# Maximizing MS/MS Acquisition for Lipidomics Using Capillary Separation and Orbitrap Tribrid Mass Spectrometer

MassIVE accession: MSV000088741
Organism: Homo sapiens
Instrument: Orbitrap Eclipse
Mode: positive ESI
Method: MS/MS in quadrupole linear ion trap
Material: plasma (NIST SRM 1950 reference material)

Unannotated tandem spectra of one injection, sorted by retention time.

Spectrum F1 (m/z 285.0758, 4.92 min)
strong (>30%): 54.932 56.909 81.013 84.946 88.108 89.110 99.050 142.030 142.989 144.028 159.901 226.001 243.951 268.994
medium (5-30%): 62.899 69.039 70.959 82.978 90.866 92.924 95.033 103.007 109.095 111.949 123.073 124.873 130.991 158.911 161.015 163.056 169.939 202.047 203.180 216.074 239.163 267.159

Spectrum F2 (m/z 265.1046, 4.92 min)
strong (>30%): 81.087 102.021 123.075 134.945 144.917 158.950 176.978 193.184 202.085 215.080
medium (5-30%): 56.907 58.026 59.052 62.029 68.985 73.000 83.044 85.038 95.059 97.004 99.029 109.146 117.009 121.017 124.853 143.164 162.950 165.123 184.107 187.137 205.134 209.006 223.055 223.835 224.212 228.995

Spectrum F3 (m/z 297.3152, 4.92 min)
strong (>30%): 54.900 56.926 224.998 227.041
medium (5-30%): 68.988 71.011 73.013 75.088 79.003 81.075 85.007 91.035 95.006 96.963 111.120 121.129 226.020 228.919 281.153 282.957
weak (<5%): 58.976 74.037 87.095 92.108 109.144 123.102 125.148 139.123 153.025 162.938 207.159 212.929 228.071 266.943 279.026 283.343

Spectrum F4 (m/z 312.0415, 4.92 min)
strong (>30%): 221.023 222.133 225.055 225.990 239.090 240.052
medium (5-30%): 57.007 72.894 73.982 88.007 91.059 92.063 141.953 164.043 176.080 201.935 226.900 292.159
weak (<5%): 69.080 71.064 86.906 96.941 102.999 107.861 130.146 180.151 222.846 228.078 229.189 229.967 235.969 247.838 252.087 256.124 264.196 283.742

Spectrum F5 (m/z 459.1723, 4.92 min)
strong (>30%): 72.986 149.072 167.042 217.102 221.123 224.914 226.984 228.936 239.052 240.293 241.156 300.088 301.051 370.949
medium (5-30%): 85.076 91.065 150.125 151.098 169.010 223.129 225.939 246.043 247.120 282.934 285.061 286.084 286.858 295.138 297.169 298.885 299.279 312.833 315.223 319.767 392.993 415.009

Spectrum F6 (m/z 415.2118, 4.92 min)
strong (>30%): 118.999 120.065 216.110
medium (5-30%): 90.955 101.043 111.022 123.103 129.153 184.834 202.115 346.019 398.008
weak (<5%): 56.993 85.051 95.116 99.072 100.111 102.049 115.094 125.035 133.107 156.176 159.081 175.944 189.106 197.168 222.915 242.167 255.018 273.127 285.269 288.322 334.658 345.114 347.066 392.232

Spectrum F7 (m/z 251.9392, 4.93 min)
strong (>30%): 56.971 58.972 149.941 196.057 228.992 235.224
medium (5-30%): 60.000 80.971 84.980 95.026 99.033 101.075 120.028 121.043 123.059 131.103 135.085 149.062 152.004 154.024 169.895 173.030 178.959 181.865 187.993 190.904 201.042 208.064 210.902 220.023 223.993 224.976 226.967 233.871 234.193 247.150

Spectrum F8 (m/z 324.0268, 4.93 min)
strong (>30%): 58.919 80.943 84.083 101.030 115.062 164.041 182.938 200.931 202.200
medium (5-30%): 66.996 85.046 86.936 101.975 118.911 124.158 126.863 127.987 135.011 137.954 145.169 158.873 166.109 206.162 213.111 226.997 240.030 241.911 246.979 251.968 255.080 260.148 277.953 279.046 296.296 301.084 306.244

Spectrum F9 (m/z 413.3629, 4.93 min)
strong (>30%): 85.082 100.886 111.077 123.146 129.046 188.961 202.090 301.024 301.342 313.229
medium (5-30%): 56.964 81.066 83.099 84.074 100.071 115.007 119.077 144.904 146.913 169.997 170.867 175.136 203.205 213.001 242.911 263.260 285.319 288.896 303.745 331.330 336.906 343.720 349.066 360.417 395.182 395.719

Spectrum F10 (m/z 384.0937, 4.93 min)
strong (>30%): 102.116 225.101 239.035 334.683
medium (5-30%): 61.948 73.038 81.102 84.020 91.014 99.027 103.123 123.140 128.111 149.062 167.048 184.092 193.176 202.164 221.044 227.033 234.237 234.831 284.149 285.219 295.148 299.035 314.813 335.318
weak (<5%): 56.912 85.058 203.050 244.020 245.199 302.093 313.093 324.092

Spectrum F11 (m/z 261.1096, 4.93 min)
strong (>30%): 56.979 80.981 91.045 95.113 109.056 121.106 131.889 132.849 147.144 149.058 158.963 201.146 205.122 215.032 215.984 217.116 219.073 219.906 237.754 242.973
medium (5-30%): 55.038 70.963 83.029 92.981 107.075 113.994 135.082 137.159 157.829 163.073 175.853 187.195 191.108 203.126 223.049 234.024

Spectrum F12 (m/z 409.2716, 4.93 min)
strong (>30%): 228.977 270.969
medium (5-30%): 272.712 349.160 351.165
weak (<5%): 58.888 69.031 85.093 101.038 123.143 125.123 167.001 193.058 207.148 211.169 212.801 219.024 229.989 230.946 231.945 233.981 237.215 244.025 248.921 251.151 267.737 286.054 287.175 288.719 292.186 296.017 300.804 333.108 338.028 363.292 373.348

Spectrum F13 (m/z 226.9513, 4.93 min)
strong (>30%): 54.996 83.066
medium (5-30%): 72.965 84.913 90.971
weak (<5%): 56.981 69.090 81.019 85.960 95.004 97.007 102.903 107.117 109.094 121.050 125.037 204.067 208.944 224.968

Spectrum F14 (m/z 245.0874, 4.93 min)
strong (>30%): 204.041 222.019
medium (5-30%): 54.925 83.065 84.028 84.944 99.057 144.940 202.089 227.048
weak (<5%): 55.960 56.970 72.975 86.018 100.005 102.034 121.138 133.133 140.031 149.152 160.957 163.017 164.987 165.929 174.122 189.086 206.944 219.041 235.093 242.970

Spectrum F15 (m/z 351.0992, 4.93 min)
strong (>30%): 101.020 228.054
medium (5-30%): 57.082 58.901 91.063 164.921 200.007 210.129 215.155 218.130 230.983 243.043 246.068 283.150 315.355 333.071
weak (<5%): 81.000 82.996 86.862 99.027 123.019 127.118 130.055 148.921 151.071 158.981 164.066 171.205 202.852 216.964 220.831 221.917 250.939 269.156 273.093 333.403

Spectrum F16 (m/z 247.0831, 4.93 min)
strong (>30%): 100.071 224.097
medium (5-30%): 54.907 167.981 175.053 204.025 219.050
weak (<5%): 56.935 68.920 81.010 83.050 85.962 87.981 92.900 95.036 98.884 107.115 115.064 116.140 121.030 123.098 131.106 135.008 139.965 147.080 147.986 148.970 159.055 163.098 173.016 176.955 206.178 221.809 222.117 228.998 236.957

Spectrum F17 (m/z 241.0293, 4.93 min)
strong (>30%): 54.974 57.039 69.029 70.984 81.071 83.006 85.004 90.914 93.116 97.071 99.087 104.936 107.025 109.111 110.973 123.054 151.143 158.927 185.146 195.077 196.976 213.037 223.065
medium (5-30%): 66.916 73.070 85.973 87.959 113.017 114.086 121.154 125.109 131.141 135.055 139.037 141.002 186.947

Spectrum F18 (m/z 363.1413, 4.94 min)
strong (>30%): 57.037 90.957 148.923 313.139
medium (5-30%): 57.950 123.010 140.069 158.955 184.133 202.154 212.195 251.019
weak (<5%): 61.998 69.005 81.047 84.016 84.911 100.903 103.053 123.989 141.179 161.097 167.000 186.774 193.127 212.768 226.986 259.075 284.058 285.307 294.915 312.705 324.782 341.060 342.197 345.223

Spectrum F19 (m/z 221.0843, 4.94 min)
strong (>30%): 148.992
medium (5-30%): 72.993 75.017 90.982 93.045 100.103 177.012 178.937 205.003 209.011
weak (<5%): 54.929 56.889 66.926 68.960 70.983 73.980 81.064 85.092 89.083 95.031 97.021 98.922 107.069 109.131 121.052 122.974 125.094 131.069 135.120 139.122 145.015 162.973 164.010 167.079 167.957 195.020

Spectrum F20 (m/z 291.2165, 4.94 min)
strong (>30%): 56.962 120.918 179.050
medium (5-30%): 55.014 71.009 81.014 83.119 84.073 85.044 92.863 95.004 99.129 100.006 108.949 123.110 133.023 135.088 137.081 145.066 147.120 159.199 160.977 173.077 175.085 197.086 201.993 203.192 213.059 214.889 215.212 217.224 220.069 223.218 245.142 272.991 273.312

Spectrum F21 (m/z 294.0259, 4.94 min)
strong (>30%): 225.043
medium (5-30%): 72.978 81.078 91.046 102.069 123.075 143.071 202.142 216.025 226.976
weak (<5%): 56.983 57.973 58.982 66.983 84.085 85.002 95.011 98.986 115.131 145.039 158.995 161.956 165.008 184.060 193.158 229.042 277.227

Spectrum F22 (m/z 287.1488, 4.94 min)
strong (>30%): 69.047 99.019 111.134
medium (5-30%): 54.955 57.003 62.906 64.906 72.988 80.973 83.053 85.078 86.074 90.976 112.102 121.096 122.922 125.074 131.052 137.153 137.994 143.137 144.970 151.113 160.943 161.980 162.883 167.019 170.988 183.076 187.196 212.937 222.833 224.998 249.022 269.051 270.938

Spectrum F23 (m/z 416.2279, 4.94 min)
strong (>30%): 119.123 120.071 202.109 216.213 345.902
medium (5-30%): 71.074 72.997 74.010 85.092 91.004 92.001 101.968 111.090 129.085 135.109 176.045 182.207 215.855 255.167 259.099 273.149 274.811 285.098 328.971 345.018 346.329
weak (<5%): 81.047 84.058 95.057 101.058 142.145 203.204 304.176 358.369 391.450 399.491

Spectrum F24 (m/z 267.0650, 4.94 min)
strong (>30%): 57.015 84.916 99.016 225.958 243.998
medium (5-30%): 66.953 69.016 71.050 80.972 92.971 95.046 97.089 102.943 105.026 109.062 121.091 123.137 133.052 137.109 138.900 146.993 148.927 151.006 158.996 161.155 174.943 185.149 193.169 208.937 213.096 221.057 231.203 248.838 249.304
weak (<5%): 178.930 225.018

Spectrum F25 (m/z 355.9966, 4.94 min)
strong (>30%): 91.111 285.954 304.084
medium (5-30%): 72.962 81.037 92.055 123.070 177.059 214.828 232.759 233.095 249.120 251.034 269.857 284.793 285.161 288.189 302.721 329.038
weak (<5%): 69.013 73.935 83.028 85.056 93.036 97.943 99.056 184.028 205.086 206.079 215.181 253.157 272.272 287.810 300.076 304.819 313.098

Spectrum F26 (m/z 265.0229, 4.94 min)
strong (>30%): 56.946 84.082 98.920 102.104 123.103 144.993 158.919
medium (5-30%): 54.979 58.952 61.970 67.053 69.060 71.078 84.942 90.908 97.093 100.985 116.979 134.985 142.936 146.155 148.970 152.960 163.048 165.070 173.042 176.983 189.071 193.127 195.082 201.978 209.103 219.106 223.104 224.056 247.310

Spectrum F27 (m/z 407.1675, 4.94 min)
strong (>30%): 102.106 256.138 270.885 285.171 334.690 356.704 357.190
medium (5-30%): 56.964 80.923 86.905 90.987 103.041 128.096 145.868 148.957 166.208 169.090 201.112 202.070 203.249 210.934 214.993 225.862 228.240 236.807 276.090 286.843 301.168 307.215 314.952 317.939 335.154 338.902 361.344 363.045 378.765

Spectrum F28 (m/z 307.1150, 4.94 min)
strong (>30%): 58.990 90.872 149.046 165.087 170.864
medium (5-30%): 56.934 69.023 81.035 86.035 88.979 97.047 99.053 101.059 102.135 109.102 111.118 120.932 123.095 124.158 163.159 169.150 175.109 183.001 184.852 188.852 195.023 196.984 201.024 213.098 238.789 249.132 250.779 251.079 261.128 289.198 296.960

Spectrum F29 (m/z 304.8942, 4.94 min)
strong (>30%): 102.049 123.119 163.930
medium (5-30%): 56.999 61.890 81.036 83.977 85.052 90.913 143.054 145.015 168.979 189.000 193.187 201.979 215.183 245.983 265.206
weak (<5%): 58.060 66.969 72.988 99.067 128.068 155.989 157.008 184.014 202.942 227.211 228.126 229.287 243.231 244.985 259.115 277.081 287.082 302.106

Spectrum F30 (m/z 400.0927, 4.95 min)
strong (>30%): 56.912 88.069 110.922 214.948 240.869 258.992 300.096
medium (5-30%): 54.948 70.929 81.013 85.053 86.096 101.009 102.030 112.015 123.060 128.952 129.959 143.863 182.999 184.225 185.099 198.949 212.909 241.235 250.178 256.216 278.127 288.273 294.255 299.123 306.077 328.185 331.802 350.153 382.221

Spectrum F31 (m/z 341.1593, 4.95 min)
strong (>30%): 72.938 91.033 104.965 123.112 163.068 202.076 220.009
medium (5-30%): 56.946 74.956 81.057 83.081 83.969 93.063 97.112 101.041 102.092 115.026 140.134 143.075 144.993 184.106 193.114 203.118 209.024 215.086 227.220 238.278 241.084 245.089 247.081 271.035 274.846 302.052 325.163 326.882
weak (<5%): 232.959

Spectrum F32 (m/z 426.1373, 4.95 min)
strong (>30%): 228.981 270.988
medium (5-30%): 101.110 289.063 349.060
weak (<5%): 56.896 58.970 71.092 100.114 203.116 211.247 219.162 228.189 229.948 230.932 234.288 246.835 248.965 284.863 331.955 339.083 380.088

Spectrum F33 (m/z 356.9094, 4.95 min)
strong (>30%): 90.999 220.930 287.056
medium (5-30%): 72.904 74.034 75.055 80.971 93.053 123.045 143.011 159.085 201.933 202.246 216.157 284.885 288.859 306.792 310.877
weak (<5%): 55.038 56.940 83.943 92.009 98.943 195.167 215.083 224.895 230.860 249.896 268.912 271.110 285.224 298.837 300.914 304.842 307.137 341.228

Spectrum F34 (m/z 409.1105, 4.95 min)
strong (>30%): 228.959 271.022
medium (5-30%): 272.766 273.068 349.185
weak (<5%): 56.934 70.962 81.117 86.082 97.135 100.975 123.063 144.995 193.031 204.869 210.970 215.223 230.971 246.788 256.241 266.884 271.844 288.934 289.276 291.035 311.185 312.350 322.922 328.372 338.332 340.820 348.846 381.006 390.771 391.231 404.322

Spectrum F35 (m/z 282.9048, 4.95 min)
strong (>30%): 88.067 142.025
weak (<5%): 56.980 177.149 211.021 216.070

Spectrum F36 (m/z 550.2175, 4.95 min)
strong (>30%): 149.014 167.044 221.052 222.124 223.018 225.070 226.078 227.037 227.964 239.007 240.043 241.135 300.123 372.176
medium (5-30%): 73.044 91.023 150.058 150.975 169.011 224.213 242.011 295.025 296.009 296.316 297.066 297.370 298.044 299.127 300.949 302.113 315.992 355.796 357.100 358.109 370.191 371.268

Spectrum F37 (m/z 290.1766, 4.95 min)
strong (>30%): 81.062 84.059 90.986 99.004 102.009 123.162 145.033 148.174 149.145 166.082 201.990
medium (5-30%): 56.981 57.957 79.074 81.962 87.935 88.902 91.909 94.909 143.041 149.934 155.816 164.086 166.881 168.027 168.930 188.052 188.979 193.235 201.149 222.141 228.030 246.106 250.841 272.245 273.093

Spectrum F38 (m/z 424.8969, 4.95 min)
strong (>30%): 90.949 220.961 288.863
medium (5-30%): 99.098 100.067 123.093 148.957 164.001 193.024 255.874 278.155 287.109 302.295 302.870 326.206 356.877 368.155 385.218
weak (<5%): 95.074 111.114 158.994 168.115 170.921 182.001 202.112 203.261 214.118 226.877 234.848 244.123 270.919 284.017 298.889 376.713 399.074 406.768

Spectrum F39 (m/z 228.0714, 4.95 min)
strong (>30%): 55.008 56.051 60.016 82.994 84.028 200.060
medium (5-30%): 57.015 69.075 73.015 74.050 80.970 84.892 86.885 88.068 90.881 95.018 99.111 108.076 127.982 210.056
weak (<5%): 57.973 71.086 79.099 80.110 85.908 97.037 101.885 104.985 126.130 127.084 134.106 145.046 171.969 176.098 192.014 218.104

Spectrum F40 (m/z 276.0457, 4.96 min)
strong (>30%): 98.979 204.019 222.105
medium (5-30%): 54.938 58.043 66.909 71.002 81.096 83.102 84.109 85.038 86.085 90.972 100.035 136.045 142.916 145.042 160.027 165.909 184.137 195.909 200.094 202.184 208.785 213.083 233.894 235.216 249.863 258.068 259.293
weak (<5%): 102.118 106.078 178.111 207.181 210.818 248.042
